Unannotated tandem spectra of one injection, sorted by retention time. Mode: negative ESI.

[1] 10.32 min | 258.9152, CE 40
102.948=100
146.937=79
154.992=57
156.844=22
174.997=52
190.926=35
192.988=25
195.004=41
218.986=33
222.245=21
238.994=37

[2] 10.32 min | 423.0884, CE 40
255.233=100

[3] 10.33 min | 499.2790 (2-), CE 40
72.085=11
78.958=35
107.263=13
130.982=20
152.995=100
158.977=41
214.797=12
218.214=19
218.250=21
218.800=25
218.822=69
218.843=19
226.966=29
227.201=83
253.217=82
254.221=45
264.220=13
267.232=81
268.237=14
294.953=16
499.277=28
731.344=15
771.361=13

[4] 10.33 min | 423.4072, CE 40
255.233=100
256.236=6

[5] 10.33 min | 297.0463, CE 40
92.927=32
102.956=18
132.980=18
149.009=53
160.975=33
169.043=14
218.247=100
218.273=41
228.989=23
256.983=28
264.987=18
276.990=32
297.047=81

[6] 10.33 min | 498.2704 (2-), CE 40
77.491=8
78.958=20
138.599=10
152.994=34
218.230=15
218.266=22
218.421=8
224.855=12
253.217=100
267.232=12
268.235=8
378.663=9
437.735=9
498.276=43
606.553=8
743.328=11

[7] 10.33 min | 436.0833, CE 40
78.958=12
110.984=9
167.010=10
185.021=3
267.233=100
268.236=51

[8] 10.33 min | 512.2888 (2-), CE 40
74.927=3
78.958=12
86.441=4
104.953=9
137.288=4
152.995=33
219.897=21
267.233=100
268.237=8
269.553=4
482.222=4
512.289=28
603.348=5
757.353=13
897.905=4
945.691=4

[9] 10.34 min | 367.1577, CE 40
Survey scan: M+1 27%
99.925=51
115.919=17
116.927=85
129.087=9
193.969=10
222.999=11
367.158=100

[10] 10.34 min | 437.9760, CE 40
78.958=16
110.984=9
167.010=8
168.014=4
169.015=5
218.210=5
267.233=54
268.236=52
269.239=100
270.242=8

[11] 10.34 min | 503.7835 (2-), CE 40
78.958=6
110.984=5
167.010=8
267.233=100
268.236=8
435.251=56
436.254=5

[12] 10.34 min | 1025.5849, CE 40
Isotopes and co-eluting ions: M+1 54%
78.958=65
96.968=8
152.995=100
215.821=4
217.785=29
217.812=26
219.173=4
257.836=4
264.972=5
267.233=67
317.947=4
464.294=4
560.299=27
931.306=5
1010.433=5
1025.587=42

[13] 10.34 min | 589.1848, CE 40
112.984=100
115.919=10
130.943=9
180.972=15
248.960=44
316.947=23

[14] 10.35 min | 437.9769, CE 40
78.958=15
110.984=10
167.010=9
168.014=4
169.015=4
217.795=7
267.233=51
268.236=52
269.239=100
270.243=9

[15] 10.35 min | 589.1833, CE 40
100.932=3
112.984=100
115.919=14
130.943=12
180.972=16
248.960=49
316.947=25

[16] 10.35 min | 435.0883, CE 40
78.958=8
110.984=6
167.010=9
267.233=100

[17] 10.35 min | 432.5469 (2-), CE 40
61.984=18
74.628=19
122.375=14
215.365=18
218.677=64
218.704=100
248.004=18
604.679=18

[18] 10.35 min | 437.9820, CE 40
78.958=15
80.962=3
110.984=12
112.988=3
167.011=10
168.014=5
169.015=5
267.233=54
268.236=50
269.239=100
270.242=7

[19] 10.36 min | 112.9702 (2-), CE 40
55.554=5
61.292=5
64.669=5
68.994=100
78.658=6
84.990=18
97.930=20
112.971=33
218.805=22
218.828=25
218.858=6

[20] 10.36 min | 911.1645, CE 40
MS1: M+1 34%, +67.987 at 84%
78.958=12
104.962=7
112.984=100
167.010=20
179.891=6
180.972=12
248.960=32
267.233=97
275.245=7
310.954=8
435.253=25
446.929=15
503.237=35
568.258=7
639.216=11
737.915=9
761.497=7
854.107=7
886.633=8

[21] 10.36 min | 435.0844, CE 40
78.958=9
110.984=7
167.010=9
267.233=100

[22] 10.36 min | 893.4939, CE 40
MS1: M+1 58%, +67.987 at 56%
78.958=15
110.984=9
167.010=10
267.233=100
268.236=3
435.251=69
436.257=3
893.490=8

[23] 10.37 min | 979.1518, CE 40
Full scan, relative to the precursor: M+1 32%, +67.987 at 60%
78.958=20
110.983=9
112.984=100
152.995=13
157.049=7
167.011=17
180.971=13
217.892=87
248.959=30
267.233=94
316.946=17
319.952=10
341.737=9
421.240=9
435.250=19
446.924=8
503.240=23
514.915=13
639.217=30

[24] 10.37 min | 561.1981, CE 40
53.904=7
78.958=34
102.956=12
130.067=6
152.995=31
167.010=13
218.251=66
222.139=6
267.233=100
268.236=34
292.058=8
296.271=9
435.252=8
493.210=45

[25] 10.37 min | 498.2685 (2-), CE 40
76.028=11
78.757=10
78.958=26
79.198=12
84.471=10
116.524=12
152.995=53
218.200=15
218.239=45
218.279=16
253.217=100
254.221=13
267.232=17
268.237=14
327.290=12
498.275=45
525.309=12
606.841=12
699.965=13
792.038=13

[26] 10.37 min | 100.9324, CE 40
86.000=3
100.932=100

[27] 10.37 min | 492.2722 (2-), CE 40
78.958=25
140.010=5
152.995=27
167.010=6
196.037=8
214.047=4
218.738=21
227.201=42
255.232=35
256.236=100
267.233=85
268.236=3
295.264=98
423.249=4
424.254=56
435.251=4
527.042=3
717.323=5
757.350=4

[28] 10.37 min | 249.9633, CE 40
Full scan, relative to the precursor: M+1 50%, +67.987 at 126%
79.956=25
83.901=8
105.119=7
111.020=9
112.984=91
113.988=100
160.938=10
219.792=62

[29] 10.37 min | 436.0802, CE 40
78.958=13
110.984=10
167.010=13
185.021=3
267.233=100
268.236=51

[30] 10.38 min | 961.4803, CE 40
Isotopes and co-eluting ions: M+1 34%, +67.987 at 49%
78.958=12
110.984=8
167.011=10
185.021=4
267.233=100
435.251=52
435.316=3
436.253=3
503.237=13
893.497=11

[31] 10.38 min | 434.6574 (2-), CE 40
78.958=7
110.984=7
167.010=10
267.233=100

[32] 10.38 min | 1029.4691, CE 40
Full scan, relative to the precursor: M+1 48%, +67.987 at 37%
78.958=19
110.984=9
152.995=6
167.011=11
185.021=5
224.829=3
267.233=100
268.238=5
435.252=47
503.238=24
893.488=5

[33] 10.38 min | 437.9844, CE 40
78.958=19
80.962=5
110.984=11
167.010=10
168.014=5
169.015=6
218.748=4
267.233=55
268.236=54
269.239=100
270.242=10

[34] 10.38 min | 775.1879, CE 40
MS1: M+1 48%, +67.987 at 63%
78.958=12
110.984=7
112.984=56
167.010=14
180.973=6
219.955=17
248.960=8
267.233=100
335.217=4
435.251=24
503.237=42
571.222=4
593.210=4

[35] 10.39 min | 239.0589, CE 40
74.990=7
91.021=8
102.955=45
112.984=3
223.028=100
224.028=5

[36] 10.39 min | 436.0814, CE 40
78.958=10
110.984=8
167.010=12
267.233=100
268.236=38

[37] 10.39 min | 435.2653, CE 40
78.958=9
110.984=7
167.010=10
267.233=100
268.236=4

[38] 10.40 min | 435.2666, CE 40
78.958=9
110.984=7
167.010=10
267.233=100
268.237=4

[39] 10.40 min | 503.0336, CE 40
78.958=9
110.984=7
167.011=10
267.233=100
435.252=74

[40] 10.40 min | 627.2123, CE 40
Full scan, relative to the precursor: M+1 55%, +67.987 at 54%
112.984=22
138.029=11
167.822=13
198.999=13
219.217=12
255.233=100
281.938=14
423.254=37
491.238=20

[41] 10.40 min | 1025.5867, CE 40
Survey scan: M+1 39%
76.909=3
78.958=71
96.968=11
152.995=100
250.276=4
267.233=59
559.529=4
560.299=32
572.083=4
694.255=7
1025.588=42

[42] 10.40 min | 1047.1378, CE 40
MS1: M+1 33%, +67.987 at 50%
78.958=30
96.956=8
112.984=81
115.919=13
118.937=9
152.995=28
167.011=17
205.880=10
218.211=84
248.960=31
267.233=100
316.947=18
435.254=21
446.930=12
514.916=11
639.219=12

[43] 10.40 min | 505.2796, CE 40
78.958=17
110.984=10
152.995=5
167.010=11
169.015=4
218.199=10
253.217=10
267.233=61
268.236=40
269.239=70
435.250=10
436.257=7
437.257=100

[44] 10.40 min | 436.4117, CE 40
78.958=11
110.984=9
167.011=10
267.233=26
268.237=100

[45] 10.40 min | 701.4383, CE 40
52.930=8
68.086=8
78.958=20
152.082=8
152.922=9
164.926=8
167.010=9
227.201=100
255.233=43
519.204=11
563.617=11
587.192=15
606.243=11
633.454=26

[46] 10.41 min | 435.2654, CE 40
78.958=11
110.984=7
167.010=10
267.233=100
268.236=3

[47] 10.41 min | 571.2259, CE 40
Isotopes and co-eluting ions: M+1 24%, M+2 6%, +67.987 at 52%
78.958=10
110.984=7
112.984=5
167.010=13
218.828=3
267.233=100
435.251=59
503.238=26

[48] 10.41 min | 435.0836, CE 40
78.958=26
110.984=17
167.010=15
185.021=4
267.233=100
268.236=77

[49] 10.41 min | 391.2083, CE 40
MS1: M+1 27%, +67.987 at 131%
112.984=63
217.902=46
217.929=40
255.232=88
266.987=10
323.220=100
330.982=10

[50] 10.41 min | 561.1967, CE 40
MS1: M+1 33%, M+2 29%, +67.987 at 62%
54.920=6
68.882=5
78.958=25
102.956=11
110.984=7
131.921=5
152.995=19
180.176=6
217.836=7
217.870=9
217.908=23
217.916=21
217.950=9
224.834=9
224.855=9
267.233=100
268.237=18
435.255=13
493.209=40

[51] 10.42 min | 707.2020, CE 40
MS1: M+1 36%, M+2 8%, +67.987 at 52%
78.958=11
110.984=6
112.984=36
167.010=18
180.972=4
234.998=3
267.233=100
268.237=4
335.221=4
435.251=30
503.239=41
571.221=3
593.209=3

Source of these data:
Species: Edwardsiella tarda
MS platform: Agilent 6470A
Material: Bacterial cells
Medium: M9 minimal medium
Strain: ATCC 15947
Treatment: exogenous L-arginine
Time: 5 h
Run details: sample source: Wild-type
Data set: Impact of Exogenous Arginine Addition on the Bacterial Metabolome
